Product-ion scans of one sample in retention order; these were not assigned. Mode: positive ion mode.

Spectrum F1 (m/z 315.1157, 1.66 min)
98.1096:3.95,105.0328:26.44,106.0425:2.56,118.0870:3.95,132.0764:5.33,141.0880:3.35,149.0588:100.00,150.0610:14.79,151.0658:5.52,155.0701:4.93,157.0830:4.73,162.0670:4.14,181.0833:4.14,183.1017:3.75,198.0056:5.52,199.0757:5.13,209.0636:5.13,213.0088:4.14,218.0759:4.93,223.0480:6.71,226.9980:3.75,243.0258:4.54,244.0341:4.14,251.9707:4.14,252.1696:3.95,258.7472:4.93,262.0291:5.33,263.0825:3.95,267.1321:5.13,283.1143:4.14,286.0892:3.75,297.1769:4.34,299.1651:5.72,313.0606:4.54,313.1169:4.54,313.1616:2.56

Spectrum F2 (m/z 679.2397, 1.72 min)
181.0483:5.72,243.1007:4.45,268.9514:4.03,333.9589:4.24,335.2172:4.24,337.1021:37.28,338.1059:18.43,339.0996:7.42,344.9918:4.03,353.1284:4.03,356.0576:5.51,362.9560:4.45,365.1334:100.00,366.1356:23.30,368.1484:4.03,380.1231:4.03,387.9777:4.03,395.9759:4.24,422.1251:4.24,498.0266:4.24,566.0547:4.45,614.5908:4.45

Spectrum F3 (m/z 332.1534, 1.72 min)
93.9214:5.74,105.0333:31.32,106.0352:6.01,116.0499:6.01,137.0623:5.48,147.0799:4.96,149.0585:100.00,150.0628:11.49,151.0363:9.40,153.0219:5.48,189.0546:5.22,215.0913:6.79,217.1255:5.22,223.9960:6.52,237.0776:6.52,259.1660:6.01,291.2266:6.27,305.0948:4.96,309.1120:5.48,316.1247:5.22,325.0702:5.48

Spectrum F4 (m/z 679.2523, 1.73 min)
240.0194:5.75,248.9878:4.83,257.0390:4.60,279.0577:5.52,301.0456:8.04,330.0396:4.37,334.8753:5.52,337.1038:25.29,338.1054:25.76,339.1360:4.60,365.1343:100.00,365.1944:4.83,366.1402:22.75,367.1396:3.45,367.2260:4.83,368.1538:3.22,392.1558:5.06,481.9642:4.37,488.0590:5.29,497.2996:4.37,547.2042:4.60,559.0667:4.37,586.0864:4.83,612.9756:4.37,633.2730:5.06,649.4855:5.52,663.7141:4.60,668.3062:4.60

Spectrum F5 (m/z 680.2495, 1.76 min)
105.0313:5.24,141.0927:4.33,198.0644:4.78,291.0742:5.24,319.0870:5.47,336.0844:4.78,336.9159:5.24,337.1068:30.52,337.1507:6.15,338.1068:23.01,361.1783:4.78,365.1351:100.00,366.1391:24.38,367.1430:8.20,367.2414:5.24,417.1689:4.78,424.0352:5.24,468.1501:4.56,469.5449:5.69,506.1706:4.33,524.8716:4.33,557.1223:5.92,599.9084:5.01,619.2133:4.33

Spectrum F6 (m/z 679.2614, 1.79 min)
91.0535:5.53,128.0744:4.81,168.0401:3.85,243.0598:5.53,285.9648:6.49,316.0436:5.53,323.1126:5.29,329.8734:4.81,331.9566:5.05,333.1494:5.05,335.2137:4.57,337.1027:55.27,338.1065:26.44,339.1029:7.21,339.1295:3.12,340.1201:4.81,365.1342:100.00,366.1370:43.02,367.1283:3.61,379.0000:4.57,404.9876:4.81,438.5183:5.29,475.1230:6.73,482.9817:4.57,553.5848:5.77,672.5737:4.57

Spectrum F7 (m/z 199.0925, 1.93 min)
93.0619:7.84,95.0500:7.21,99.0427:15.99,107.0826:6.90,109.0639:6.27,110.9687:8.15,111.0798:7.53,116.9877:6.27,123.0465:6.27,123.0781:15.99,127.0723:15.67,128.9669:7.21,129.9486:7.21,131.0330:6.59,133.0505:8.15,137.0965:15.05,139.0784:11.29,140.1025:7.84,141.0891:6.90,142.1004:9.72,146.0546:7.53,149.0176:6.27,151.8756:10.03,154.0196:6.59,155.1059:21.01,156.0743:6.59,163.0784:10.03,163.1088:6.59,164.0955:6.59,165.0915:10.97,177.0209:6.90,181.0839:7.53,182.0798:8.15,183.1009:88.38,190.0469:8.47,199.0928:100.00

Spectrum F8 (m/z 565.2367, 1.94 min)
115.1073:2.50,123.0399:2.26,151.0388:2.50,163.0835:2.38,193.0295:2.62,213.0551:2.62,223.0933:5.83,225.1115:10.35,226.1107:2.38,228.1031:2.38,243.0926:2.73,251.0862:2.62,253.1048:4.16,261.0322:2.50,273.9861:2.38,291.0842:4.28,293.9950:2.97,326.1178:2.38,334.0171:2.62,347.1777:2.50,363.2326:3.33,365.0537:3.33,365.1352:100.00,366.1365:26.39,367.1483:6.66,405.1247:2.50,409.0908:2.50,423.1208:2.73,435.1292:2.38,477.0489:2.85,485.5848:3.57,512.2178:2.85,515.2053:2.73,525.4955:2.73,526.0425:2.62,563.2805:2.50

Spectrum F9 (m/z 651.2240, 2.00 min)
105.0659:4.58,111.0462:4.96,119.0481:7.25,123.0430:13.17,124.0473:4.96,139.0383:24.62,140.0429:6.11,143.0500:4.20,148.0439:4.96,161.0586:9.54,163.0363:4.77,165.0504:7.82,189.0606:4.77,193.0626:4.39,200.0980:6.68,207.0683:5.53,247.0652:4.20,273.0723:4.39,283.1375:4.20,291.0845:100.00,292.0910:13.17,293.0934:8.20,311.0375:5.53,337.1034:49.24,337.8395:6.87,338.1050:16.80,339.1126:7.25,365.1258:5.34,453.1299:4.39,454.1466:4.39,481.1070:8.78,482.1124:4.58,498.7813:4.58,648.3305:4.39,648.5938:4.96,648.7913:4.58

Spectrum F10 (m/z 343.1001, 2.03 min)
105.0325:35.40,106.0382:3.65,118.0848:4.20,121.0259:3.83,123.0068:4.56,125.0593:4.20,129.0979:4.02,133.0262:4.02,141.1068:4.93,145.0472:6.57,147.0414:4.02,148.1742:6.38,155.0700:4.02,159.0966:4.20,163.0741:100.00,164.0772:18.07,167.0348:4.02,171.0958:3.83,172.1246:4.02,181.0481:25.54,182.0546:8.58,190.0414:3.83,193.0480:7.48,197.0527:4.75,199.0625:5.66,200.0642:4.02,207.0732:4.38,233.0358:4.75,247.1183:4.93,281.0871:4.38,295.0458:4.93,299.0824:4.38,313.0850:4.20,315.1040:4.02,325.0906:17.33,326.0907:3.83

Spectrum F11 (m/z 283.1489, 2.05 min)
95.0500:4.54,97.0980:4.77,105.0700:5.23,117.0780:6.37,119.0850:4.54,128.0631:5.45,133.0377:4.54,137.0576:4.54,144.1029:5.68,149.1001:5.91,159.1392:4.77,161.0258:5.23,166.0649:4.77,169.0476:4.54,169.0812:5.68,181.0510:5.23,183.0979:5.00,192.0749:6.37,193.0156:4.77,195.9741:7.50,203.1100:5.00,210.0852:5.68,211.1961:5.45,225.9940:4.77,233.0722:5.00,238.0919:5.23,239.0039:5.00,239.0531:5.91,241.0368:9.09,248.1413:5.23,261.0225:5.45,265.1145:5.45,267.1601:8.18,281.0438:5.00,281.1396:8.41,283.1495:100.00

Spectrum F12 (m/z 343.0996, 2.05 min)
86.0789:4.77,96.9022:4.77,105.0333:43.82,119.0546:3.89,123.0447:4.42,123.1149:3.89,129.0730:4.77,140.0484:4.77,163.0047:4.06,163.0742:100.00,164.0763:6.36,165.0539:6.89,171.0978:7.60,181.0486:25.81,182.0542:8.31,183.0952:5.30,185.1076:4.59,193.0506:10.60,199.1822:4.59,207.0389:4.77,224.0228:4.06,226.0389:4.95,247.0870:4.06,264.1023:4.42,281.0971:4.59,283.1140:3.89,291.1011:4.24,309.2064:4.06,315.0894:4.06,316.2166:3.89,317.1085:4.77,325.0877:8.48,325.1957:3.89,327.0956:4.95,333.1165:5.30,341.1639:5.65

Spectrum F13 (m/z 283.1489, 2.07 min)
92.0465:5.81,105.0272:5.52,108.0850:6.10,122.1067:8.14,123.0559:7.56,133.0492:5.52,134.0464:5.52,135.1165:5.52,146.0379:5.52,147.0872:5.52,148.0340:8.14,149.0969:5.81,149.1366:6.10,156.0769:6.10,161.0941:6.10,163.0785:7.85,169.0089:5.81,171.0128:5.81,181.0137:6.68,184.9914:8.14,201.1259:5.81,204.1144:5.81,206.1275:6.40,220.1388:7.56,221.1133:7.56,223.0923:6.98,231.0735:8.14,237.9970:7.27,243.0443:7.27,243.0970:6.40,246.1911:6.10,247.1404:5.81,249.1133:5.81,266.0771:5.81,281.1426:17.74,283.1508:100.00

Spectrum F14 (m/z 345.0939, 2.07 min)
105.0326:52.83,119.0459:4.32,123.0441:7.14,141.1187:4.70,147.0425:8.65,147.0848:4.14,151.0022:5.08,152.0374:4.32,155.0329:4.32,163.0346:8.46,163.0745:100.00,164.0781:12.22,165.0163:7.71,165.0552:10.53,168.0849:4.70,175.0427:4.51,183.0711:6.39,185.0834:4.14,185.1077:6.02,187.0468:4.70,193.0485:26.12,194.0577:4.32,224.0601:4.70,259.1407:4.32,268.1338:5.26,279.1208:4.70,291.0877:4.32,293.2286:4.89,309.0729:6.39,317.1005:11.65,317.1296:4.70,327.0826:6.58,328.0869:5.45,343.0745:4.32,343.2104:9.77,345.0943:15.98

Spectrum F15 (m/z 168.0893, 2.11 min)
105.0681:5.02,107.0841:10.28,109.0637:4.31,112.0433:4.79,112.9949:6.22,117.0906:22.96,118.0914:6.46,123.0786:5.50,123.1194:4.54,124.0787:5.02,125.0982:5.74,125.9861:5.50,126.0330:6.22,130.0122:5.26,131.1058:24.40,132.1062:4.79,141.0557:12.68,143.9931:4.31,146.0403:6.22,147.0343:5.26,148.0741:5.74,149.0639:5.02,149.1159:100.00,149.1512:4.79,150.1207:25.59,151.0414:4.79,151.0769:4.54,152.1135:5.50,155.0355:5.74,157.0494:7.65,162.0317:5.74,166.0818:5.98,166.1446:6.46,168.0903:54.30

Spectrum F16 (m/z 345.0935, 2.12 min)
95.0500:6.52,105.0324:40.33,106.0409:8.70,123.0459:8.94,124.0455:6.04,130.0485:5.31,135.0390:6.28,137.0601:6.04,147.0391:10.39,159.1043:5.80,163.0413:11.60,163.0740:100.00,164.0779:15.94,165.0189:6.28,165.0802:5.80,171.1008:6.04,177.0951:7.24,181.0493:9.66,187.0795:7.49,193.0498:36.72,195.0606:5.55,215.1411:5.55,231.0690:5.80,233.0664:5.80,243.1684:5.55,255.9978:7.49,263.0858:5.55,265.0792:5.80,286.0758:5.55,307.0220:5.55,311.1289:6.04,316.1887:6.28,317.0966:9.18,327.0898:17.63,343.1120:10.39,345.0974:8.94

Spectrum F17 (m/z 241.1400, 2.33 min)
105.0333:17.37,106.0382:15.25,107.0490:8.15,109.1002:9.58,123.0806:11.35,124.0882:8.86,125.0594:8.86,126.9698:8.51,127.0439:8.86,132.1007:44.68,133.1042:8.51,139.0784:9.93,142.0483:8.86,152.0398:9.22,153.0869:12.77,154.9364:8.51,165.0897:28.74,170.9763:8.51,175.1084:9.22,180.0360:8.15,181.0832:18.09,181.1180:8.86,195.0679:9.58,195.0996:12.41,197.1261:29.08,198.1063:9.58,205.0900:9.22,205.1153:9.22,207.1007:13.83,207.1370:12.41,208.0988:14.18,213.1132:9.58,222.0573:10.28,239.0862:23.05,239.1206:21.98,241.1389:100.00

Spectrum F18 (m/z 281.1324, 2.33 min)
109.0643:14.18,111.0798:8.31,123.0488:8.65,134.0762:7.61,139.0409:7.61,139.0831:7.27,142.0934:6.92,147.0751:7.61,149.1268:8.31,155.1047:6.92,157.0594:6.92,161.0915:6.92,163.1190:7.27,167.0631:7.27,168.0023:8.31,175.1242:6.92,183.0726:6.92,196.0298:7.96,201.0497:7.27,203.0704:7.61,205.0869:15.22,205.1217:7.27,219.1012:7.96,221.0689:7.96,222.0810:8.31,224.1389:7.61,228.0491:13.15,231.0643:7.96,238.0797:8.31,240.9906:8.65,243.1124:7.96,263.1219:7.27,265.1060:12.11,265.1417:22.49,279.1186:12.46,281.1353:100.00

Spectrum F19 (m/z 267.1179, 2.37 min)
91.0563:3.87,105.0355:3.87,105.0675:6.45,110.0368:3.87,112.9484:3.87,131.0435:5.34,137.0928:3.87,139.0013:3.87,139.0739:4.24,146.0308:4.24,147.0440:4.24,165.0931:4.61,176.0465:4.05,179.0985:3.87,187.1068:4.61,189.1247:4.97,197.1284:4.61,203.0707:3.87,203.1421:4.79,209.0793:5.16,209.1181:6.81,219.0549:4.61,223.0928:4.05,225.1405:3.87,225.2032:4.79,233.1137:4.79,239.0505:4.42,247.0313:4.42,247.1311:3.87,249.0728:3.87,249.1474:7.18,251.0913:3.87,261.0660:5.34,265.1044:8.65,265.1378:6.26,267.1197:100.00

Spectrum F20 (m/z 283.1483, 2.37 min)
103.0724:4.85,111.0066:4.85,123.1151:4.85,150.0949:4.85,173.1044:5.45,181.0421:7.68,181.0888:5.05,182.0586:5.25,189.0919:5.25,191.1051:8.08,197.1129:9.09,199.0676:5.05,203.1407:4.85,205.1244:5.25,207.1335:7.28,209.0897:6.87,209.1144:9.30,219.1041:9.50,219.1343:7.07,223.1373:5.05,225.0808:5.66,225.1054:7.48,229.0533:4.85,229.1182:6.67,233.0332:4.85,243.0530:7.07,245.2316:5.25,249.1490:5.05,251.1302:6.67,261.0701:8.69,264.1674:5.45,265.1417:18.18,266.1447:10.71,281.0985:7.07,281.1355:37.38,283.1508:100.00

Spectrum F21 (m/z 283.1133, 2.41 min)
109.1044:3.48,111.1113:3.33,113.0582:3.48,118.0395:3.19,121.0995:3.48,125.0606:3.62,129.0663:3.48,130.0689:3.62,146.9957:3.33,147.0779:3.77,149.1294:3.62,151.0780:5.36,155.0676:4.20,163.1115:5.65,167.0735:3.77,168.0694:3.33,181.0432:3.33,195.0652:3.33,198.0672:4.20,203.1073:3.19,203.1526:3.19,204.0888:4.06,204.1116:3.77,207.1038:3.62,219.1003:3.91,221.1201:5.36,226.0570:3.91,259.0300:3.33,263.1341:3.48,264.1316:3.77,265.1396:14.21,266.1462:5.65,268.1208:3.33,272.1006:3.48,281.1341:28.12,283.1150:100.00

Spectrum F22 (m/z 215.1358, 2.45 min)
93.0743:6.98,95.0828:7.43,101.0618:6.30,107.0838:5.18,109.1023:5.86,111.0359:5.18,126.1237:5.40,127.0707:5.63,145.1024:5.40,149.0535:5.63,149.0965:5.63,151.0771:7.89,151.1149:9.01,153.0928:7.66,154.1222:15.99,155.1062:48.88,156.1115:7.43,159.0617:6.30,161.0997:5.63,164.0575:6.53,167.1041:9.23,171.0987:7.43,173.0636:8.11,174.0158:6.53,175.0717:5.40,177.0872:7.21,179.1039:16.89,180.0388:6.30,181.0593:5.40,181.0889:5.40,183.0970:7.21,187.0551:5.40,195.0994:13.51,197.1153:9.23,211.0953:5.40,215.1376:100.00

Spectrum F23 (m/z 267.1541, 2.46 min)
105.0674:11.81,110.1035:7.69,115.0547:10.99,118.0806:8.51,119.0852:12.08,121.0611:6.87,129.0738:22.52,140.0605:6.87,141.0697:12.08,145.0617:8.51,145.1024:8.79,155.0504:8.24,159.0797:9.06,160.0852:6.87,171.0833:7.42,173.0940:12.63,175.0723:7.42,187.0778:10.71,187.1128:9.61,189.0882:15.38,193.1209:7.42,193.1430:6.87,197.0126:6.87,197.0892:7.69,198.0365:6.87,205.0842:7.14,206.1276:11.26,221.1118:11.54,225.1195:7.97,231.1443:12.08,233.1181:7.97,249.1106:100.00,250.1071:8.24,265.1031:11.54,265.1436:30.22,267.1561:59.08

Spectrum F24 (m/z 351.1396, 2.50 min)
97.0295:3.82,107.0458:3.21,115.0540:4.12,116.0735:4.12,120.0808:3.36,121.0282:3.21,121.0654:3.51,125.0927:3.82,146.0642:4.58,149.1002:3.67,163.0759:3.97,181.0511:3.51,184.0576:5.04,193.0704:3.51,193.1180:3.36,203.1441:3.36,209.0821:3.36,217.0318:3.51,223.0628:5.65,223.0895:3.67,225.0596:3.51,228.0731:4.58,239.0309:3.82,242.0535:3.67,243.0629:3.67,266.0737:6.72,267.1645:3.36,271.1143:3.82,288.0462:3.82,309.3009:3.82,314.1132:3.82,317.0977:3.67,319.1295:3.36,323.0662:4.12,349.1306:5.19,351.1410:100.00

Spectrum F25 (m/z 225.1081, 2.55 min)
105.0678:3.30,107.0866:4.09,118.0265:3.30,121.1010:8.31,125.0591:3.56,127.0751:4.75,136.0842:3.30,139.0744:5.67,143.1059:6.07,147.0823:4.88,149.0953:5.15,151.1080:3.83,153.0901:3.96,159.0640:3.56,163.1102:6.99,163.1520:5.80,164.0773:4.22,164.1159:3.30,165.0889:6.34,167.0667:3.43,175.0820:3.30,181.1159:3.83,187.0304:3.30,189.0866:3.30,200.0670:3.56,203.0732:3.43,204.1398:3.43,205.1021:3.83,205.1234:3.96,207.0532:4.22,207.0977:5.01,207.1393:10.95,209.0376:3.56,217.0112:3.69,223.0865:4.75,225.1089:100.00

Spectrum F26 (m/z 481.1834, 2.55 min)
102.0494:10.24,122.0359:11.94,137.0590:100.00,138.0611:15.70,151.0437:16.04,152.0499:8.87,179.0617:9.56,179.0848:14.33,185.0751:9.56,194.0688:13.99,203.0688:9.22,209.0939:12.62,215.1205:8.87,221.0577:19.80,222.0655:12.62,225.1094:21.50,237.0968:15.70,259.0925:11.26,265.0868:18.77,267.1579:13.99,268.1304:8.87,279.1655:19.46,280.1413:14.33,281.1258:15.01,283.0965:10.24,283.1553:18.09,285.1159:12.96,297.1117:33.45,298.1127:11.26,309.1123:10.24,315.1227:90.09,327.1231:14.33,337.1000:27.29,399.1472:9.22,450.1517:9.22,463.1675:12.62

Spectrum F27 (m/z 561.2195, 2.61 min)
93.0334:7.74,123.0421:13.62,167.0667:10.83,181.0484:34.67,183.0818:7.43,193.0857:7.43,195.0327:9.91,199.0588:13.62,207.0986:7.43,210.0910:7.74,213.0421:42.11,214.0449:7.74,219.0722:7.12,229.1463:7.12,231.0556:33.74,231.0976:10.53,231.1187:7.43,241.0801:7.43,245.0818:8.67,247.0938:7.12,249.0647:23.22,260.1085:8.05,265.1494:9.59,275.0945:8.67,301.1061:8.67,307.1647:8.67,325.1636:8.05,337.1106:12.70,355.1125:7.74,384.1457:9.59,385.1703:11.77,387.1321:100.00,388.1376:14.55,389.1440:11.77,444.1861:8.05,498.4707:7.74

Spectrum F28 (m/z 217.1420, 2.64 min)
95.0834:12.15,97.1002:10.45,97.9658:5.12,99.0461:5.55,107.0519:5.55,109.1001:5.33,113.0945:17.05,117.0393:12.37,117.0565:5.55,125.0954:27.71,128.0622:6.18,131.1071:13.22,135.0464:10.88,143.0737:5.33,145.0639:5.33,146.0618:10.02,148.0536:5.55,154.0343:10.45,157.0583:7.46,157.0893:7.68,159.0765:7.04,167.1091:5.55,169.0538:6.61,173.0622:5.97,173.0910:5.55,174.0497:5.33,175.0657:9.38,177.1128:13.85,179.0662:11.30,183.1015:8.53,185.1192:8.95,187.0783:5.55,191.0083:5.33,196.0856:10.66,199.0935:8.31,217.1423:100.00

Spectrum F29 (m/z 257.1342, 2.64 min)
99.0452:5.39,105.0700:6.52,108.0436:7.42,109.0672:5.39,111.0776:11.01,121.0981:6.74,125.0037:5.39,127.1109:8.31,131.0865:5.84,133.0652:7.64,139.1143:8.54,153.0932:5.39,154.0590:6.07,160.0761:6.07,163.0761:6.74,163.1074:5.62,167.0682:6.52,173.1046:5.62,181.1213:18.43,182.1253:5.84,195.0289:5.39,199.0941:13.04,203.1053:9.66,205.0934:5.39,207.1410:6.96,210.1976:6.07,220.0560:6.07,221.1157:8.76,221.1488:5.62,223.1268:8.76,237.0728:8.09,239.1269:15.05,255.0823:5.39,255.1149:7.87,255.1449:5.84,257.1355:100.00

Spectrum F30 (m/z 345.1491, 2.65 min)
91.0520:5.68,105.0332:61.28,106.0364:6.70,114.9879:6.29,117.0608:5.68,123.0421:5.48,131.0547:5.48,131.0975:5.48,153.0695:6.49,155.0854:5.68,157.0644:6.09,163.0741:100.00,164.0760:21.91,169.0982:5.27,178.0752:7.51,181.0446:10.96,185.1674:5.27,194.0722:8.11,204.9872:5.88,207.0802:6.90,209.1113:8.32,211.0751:26.78,212.0759:8.72,225.0939:5.88,245.0972:7.71,249.0964:5.68,259.0892:5.27,261.1799:7.51,263.1060:10.96,291.1034:28.00,291.1585:7.30,293.1683:6.09,295.1840:8.72,309.1104:13.39,327.0784:6.09,345.1512:40.16

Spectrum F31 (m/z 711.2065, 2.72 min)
125.0572:6.41,149.0152:6.71,163.0733:6.41,181.0474:13.42,195.0623:6.71,202.9911:6.41,207.0723:6.99,208.1332:6.99,221.1162:6.71,227.1523:6.41,241.0770:6.41,251.1224:7.29,274.0883:7.58,321.1287:9.62,343.1067:10.78,349.2108:7.58,351.1800:12.54,365.1369:60.94,365.1975:6.99,366.1386:17.49,367.1286:9.91,367.1683:9.33,368.2152:6.71,369.1845:11.08,370.1891:6.99,381.2599:7.87,413.2148:10.78,445.2511:8.45,459.1175:6.71,483.1477:6.71,497.3040:6.99,498.9413:8.45,553.1967:6.71,601.2384:6.71,619.3021:7.29,711.2096:100.00

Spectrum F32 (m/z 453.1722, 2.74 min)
94.0294:8.93,95.0520:14.65,110.0388:10.00,111.0442:8.57,119.0504:10.36,123.0442:10.00,125.0607:8.93,149.0905:8.93,155.0681:28.56,164.0486:11.07,178.0568:14.28,181.0480:100.00,181.0859:11.07,183.0711:8.57,184.0300:8.93,185.0749:8.57,193.0876:8.57,199.0560:21.79,200.0587:8.57,209.0818:56.05,210.0888:29.30,225.0742:17.50,227.0909:53.56,227.1224:9.64,235.0586:8.93,237.0135:9.28,251.0699:10.00,267.1486:12.50,269.0886:10.00,277.0884:8.57,298.0813:9.28,308.1238:10.71,325.0842:11.79,343.1065:11.07,344.1051:11.07,451.2292:11.43

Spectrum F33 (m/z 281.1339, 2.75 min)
97.0980:3.55,99.0446:8.95,107.0458:3.41,109.0649:4.69,119.0850:3.98,121.0274:9.94,123.0397:10.65,123.0790:3.84,127.0706:3.27,139.0361:10.65,142.0625:3.84,149.0230:6.39,155.0750:3.41,163.0733:3.69,165.0885:12.78,166.0884:3.69,168.0988:3.69,177.0934:3.41,189.0886:3.41,191.1035:4.12,203.0849:3.55,204.1058:3.41,207.1032:5.40,218.0816:3.98,219.1438:3.41,220.1446:3.69,223.1310:4.83,235.1053:3.55,247.0621:3.55,263.1233:10.23,264.1734:3.55,265.1412:12.50,265.1858:3.41,279.1198:13.35,279.1455:5.68,281.1346:100.00

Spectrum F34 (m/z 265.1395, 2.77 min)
105.0694:7.21,109.1014:3.53,110.1055:3.97,111.0609:3.82,111.0798:3.97,113.0603:3.82,115.0573:3.53,117.0689:3.38,121.0653:3.53,121.0982:6.03,123.0862:3.53,125.0616:3.97,128.0609:3.38,135.0518:4.56,141.9772:3.53,148.0774:3.53,149.0988:3.97,155.0873:3.68,171.0803:3.38,171.1155:3.53,173.0518:3.38,173.0952:3.53,181.1153:3.38,183.1114:4.12,189.1241:3.38,203.1129:3.38,218.0699:4.71,223.1370:4.41,225.0506:3.38,229.0590:4.56,247.1621:3.53,248.1320:5.15,249.1116:5.88,249.1423:7.79,263.1233:3.38,265.1406:100.00

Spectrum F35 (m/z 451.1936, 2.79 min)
107.0480:8.68,129.0697:9.38,139.1161:8.33,147.0443:18.75,147.0808:14.23,155.0695:17.36,161.0563:11.80,167.0700:35.42,171.1013:9.38,175.0768:11.80,179.1170:9.72,180.0789:8.33,181.0845:15.28,193.0909:16.66,210.0610:9.72,211.1308:8.68,217.0496:8.33,229.1098:10.07,234.0662:8.68,245.0914:8.33,253.1399:11.46,267.1078:8.33,269.0858:12.15,302.1035:17.36,329.1400:24.66,347.1474:100.00,348.1521:14.59,353.1493:8.68,356.1145:9.03,371.6975:9.38,373.0403:9.72,392.1050:8.68,421.1832:25.34,426.1260:9.38,449.1469:9.38,451.1876:12.15

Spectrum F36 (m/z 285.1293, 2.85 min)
95.0461:5.54,99.0424:12.34,111.1217:7.31,113.0591:6.05,119.0873:6.55,121.0260:11.08,133.1020:7.06,135.0865:5.54,136.0819:5.54,141.0927:13.60,142.0792:6.05,150.0631:6.55,157.0869:6.55,165.0903:10.58,167.0760:6.55,171.1115:7.06,179.1115:6.55,183.1034:5.54,185.0969:5.54,189.0807:7.31,193.0848:6.05,205.1012:8.06,207.1048:5.79,211.1298:6.55,227.1254:5.54,228.1212:8.56,232.1476:5.79,245.1347:5.79,249.1164:6.05,251.1222:6.30,251.2529:6.80,265.1388:12.84,267.1663:6.05,276.1295:8.56,283.1502:34.77,285.1295:100.00

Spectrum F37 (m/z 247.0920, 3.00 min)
97.0628:7.25,109.1022:6.34,125.0938:5.74,128.0591:8.76,133.0996:9.67,145.0975:7.86,151.1097:5.74,155.1033:7.55,160.1139:5.74,164.0726:8.15,165.0443:5.74,169.0838:7.25,171.1011:7.25,183.0630:7.55,184.0084:6.95,184.1351:6.34,185.0833:7.86,185.1139:9.36,187.0712:5.74,193.0848:6.34,197.1165:6.95,199.1851:4.53,202.0630:6.65,209.1143:6.04,211.1384:8.15,213.1103:12.68,227.0863:7.86,229.1523:6.65,235.1317:6.04,237.1207:6.04,243.0349:7.55,245.1129:7.86,247.0944:100.00

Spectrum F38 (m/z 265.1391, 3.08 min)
102.0469:11.26,105.0374:9.61,105.0663:12.92,115.0536:41.21,121.1007:13.18,128.0604:23.90,130.0371:10.44,145.0642:20.87,145.0999:11.54,147.0454:15.38,149.0959:11.81,155.0586:29.39,157.0960:10.16,165.0877:11.81,173.0611:65.09,185.1165:11.54,187.0744:10.44,189.1240:10.16,190.0610:48.07,191.1089:17.03,203.0709:25.83,203.1043:12.36,204.0802:15.11,205.0840:93.70,206.0875:25.27,209.1175:89.31,210.1214:9.61,217.0853:50.29,225.1520:11.81,231.1373:14.83,235.0957:10.99,249.1107:10.71,249.1481:38.45,250.1515:10.99,263.1236:12.08,265.1403:100.00

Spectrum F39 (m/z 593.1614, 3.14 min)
123.0429:20.30,133.0675:9.09,139.0359:35.45,151.0385:33.64,181.0494:14.25,205.1181:14.55,207.0661:15.76,207.1018:10.61,267.1557:10.61,273.0786:16.37,283.1538:10.30,289.0713:10.00,291.0846:13.94,292.0831:11.52,301.0688:24.24,303.0855:56.35,304.0821:34.55,307.1524:72.41,308.1551:11.82,311.1854:11.21,325.1635:11.52,336.1898:10.30,337.1027:18.18,343.0987:12.12,347.1519:12.43,351.1389:9.39,353.1951:11.52,355.1653:10.61,365.1364:18.18,408.9138:9.70,423.0997:15.15,441.1149:100.00,442.1185:21.22,453.1155:20.30,559.3061:10.00,593.1620:48.78

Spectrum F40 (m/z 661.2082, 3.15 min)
115.0497:10.80,135.0425:12.00,137.0580:27.59,140.0469:10.40,151.0387:10.80,177.0525:12.81,181.0478:100.00,182.0495:11.60,193.1213:14.79,199.0581:22.00,207.1018:20.00,209.0821:17.60,245.1454:13.60,261.0900:10.80,265.0822:16.00,301.1080:29.59,307.0856:16.80,307.1523:16.39,319.1162:51.61,319.1539:12.81,323.1460:14.00,335.1816:19.20,343.0991:27.20,344.1200:16.39,347.1425:13.20,349.1616:15.20,357.1500:14.79,360.1170:13.60,365.1372:20.00,365.1956:22.00,375.1793:12.00,381.1975:25.61,391.1994:11.60,403.1354:20.00,404.1393:11.60,437.9271:12.40

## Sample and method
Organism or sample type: Homo sapiens
Instrument: maXis
Preparation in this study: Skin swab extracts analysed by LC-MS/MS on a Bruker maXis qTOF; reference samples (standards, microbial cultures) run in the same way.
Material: skin swab
Dataset: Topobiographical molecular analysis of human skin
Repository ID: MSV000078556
